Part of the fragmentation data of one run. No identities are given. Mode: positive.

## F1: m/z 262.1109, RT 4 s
239.0949:100 91.0579:62 73.0474:36 217.1888:14 221.0849:12 250.7315:2 200.9701:2 150.8883:2

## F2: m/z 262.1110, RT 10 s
239.0950:100 91.0578:57 73.0474:33 221.0853:10 224.0814:4 125.1534:2 64.9897:2

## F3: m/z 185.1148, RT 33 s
185.1143:100 112.0758:10 69.0706:9 86.0966:5 100.0454:5 69.0342:5 83.0855:4

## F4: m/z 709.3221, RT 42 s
74.0970:100 227.1117:26 220.8868:18 229.1092:15 183.1610:8 554.5586:7 581.5457:7 338.2683:7 61.9025:6 192.0535:6 585.2181:6 253.0699:6

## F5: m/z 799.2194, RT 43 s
74.0970:100 227.1117:17 229.1096:13 57.0706:3

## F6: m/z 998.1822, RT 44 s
74.0970:100 229.1097:24 227.1118:23

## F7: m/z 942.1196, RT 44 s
74.0970:100 227.1117:25 229.1097:24 147.1854:2

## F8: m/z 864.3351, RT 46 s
74.0970:100 227.1116:37 229.1095:30 183.1622:4 147.1854:3 382.1240:2

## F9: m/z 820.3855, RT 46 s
74.0970:100 229.1096:34 227.1117:30 183.1623:9 147.1859:5 382.1261:2 185.1591:2

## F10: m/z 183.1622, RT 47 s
74.0970:100 166.0651:17 160.0139:10 57.0706:9 165.0910:8 144.9974:7 167.0729:4 165.9780:3 156.0809:3 159.0129:3 130.9818:3

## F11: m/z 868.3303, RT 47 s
74.0970:100 229.1096:47 227.1114:11 303.3213:4 185.1597:4 147.1856:3 183.1618:3 75.1004:2 230.1145:2

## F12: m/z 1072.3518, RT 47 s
74.0970:100 229.1097:60 227.1119:54 382.1235:7 183.1617:6 537.1326:5 224.1019:5 170.9067:4 384.1220:4 535.1378:3 250.1781:3

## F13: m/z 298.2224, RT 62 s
74.0970:100 152.0565:12 57.0706:10 224.0920:3 248.9734:3 283.1098:3 225.1351:2

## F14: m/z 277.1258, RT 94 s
259.1150:100 277.1265:48 235.1695:45 57.0705:13 171.1386:8

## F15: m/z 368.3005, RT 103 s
130.1590:100 74.0970:20 118.8521:6 61.9119:5

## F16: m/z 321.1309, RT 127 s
321.1282:100 303.1415:43 74.0970:10 257.0979:4

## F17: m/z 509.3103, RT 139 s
74.0970:100 356.2637:16 283.1742:10 57.0705:3

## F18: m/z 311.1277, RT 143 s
216.0544:100 84.9602:45 234.0650:26 198.0435:15 102.9705:6 239.0697:3

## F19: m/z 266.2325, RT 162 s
74.0970:100 218.1792:19 57.0706:11 248.1649:8 248.1991:7 220.9897:6 263.1641:5

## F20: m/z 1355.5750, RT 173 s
912.4409:100 1209.4896:39 930.4514:36 1124.4496:30 997.4811:23 992.4079:9 663.2931:9 1355.5758:9 1015.4921:8 1077.4464:6 1270.5370:5 894.4305:5 606.2710:4 785.3399:4

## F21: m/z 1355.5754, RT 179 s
912.4415:100 1209.4906:43 930.4514:39 1124.4503:32 997.4815:25 992.4045:11 1015.4904:9 1355.5789:8 663.2939:8 1077.4410:6 1270.5408:5 894.4310:5 606.2716:4 785.3405:4

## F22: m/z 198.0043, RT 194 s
198.0041:100 91.0547:52 181.0014:35 181.1009:2 106.0653:2

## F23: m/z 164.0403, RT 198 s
136.0215:100 164.0402:34 135.0138:26 150.0008:9

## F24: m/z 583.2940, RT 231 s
583.2932:100 525.2875:26 220.0142:14 71.0827:3 156.9782:3

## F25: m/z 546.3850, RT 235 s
74.0970:100 89.0602:7 57.0705:6 128.9104:5

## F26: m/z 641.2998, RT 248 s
641.2998:100 583.2940:43 525.2880:20 216.7501:11 216.7764:8 303.3242:5 74.0972:4 215.0108:3 388.0002:3 347.0892:3 441.9926:2 51.9123:2 494.6973:2 240.1743:2

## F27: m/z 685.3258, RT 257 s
685.3254:100 627.3179:45 569.3134:21 74.0971:11 303.3368:5 91.0581:4 250.2563:3 587.3762:3 73.0479:3 501.1620:3 268.2615:3 146.0883:3 86.1227:3

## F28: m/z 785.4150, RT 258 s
785.4137:100 217.8316:28 115.0562:14 89.0603:14 159.0832:7 444.5203:6 615.1477:5 601.0831:5 496.0086:5

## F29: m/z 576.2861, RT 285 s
215.0394:100 283.0659:85 239.0760:68 257.0864:53 201.0238:37 187.0085:21 301.0762:20 156.9976:16 217.1887:15 227.0038:13 243.0712:12 183.0133:10 74.0970:9 171.0140:5

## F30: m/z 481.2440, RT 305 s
387.2352:100 481.2449:71 437.2183:61 436.2101:34 111.0420:19 183.0989:14 271.1516:11 155.0681:10 227.1250:10 343.2084:9 199.0944:8 419.2086:8 139.0733:8 167.1044:7

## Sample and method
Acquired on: Q Exactive HF
Preparation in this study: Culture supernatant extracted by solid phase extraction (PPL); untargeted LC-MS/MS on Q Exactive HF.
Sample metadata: extract: solid phase extraction (PPL); material: culture supernatant
Title: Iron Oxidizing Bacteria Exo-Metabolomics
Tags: Non-targeted Metabolomics, Iron Oxidizing Bacteria, Exo-Metabolome
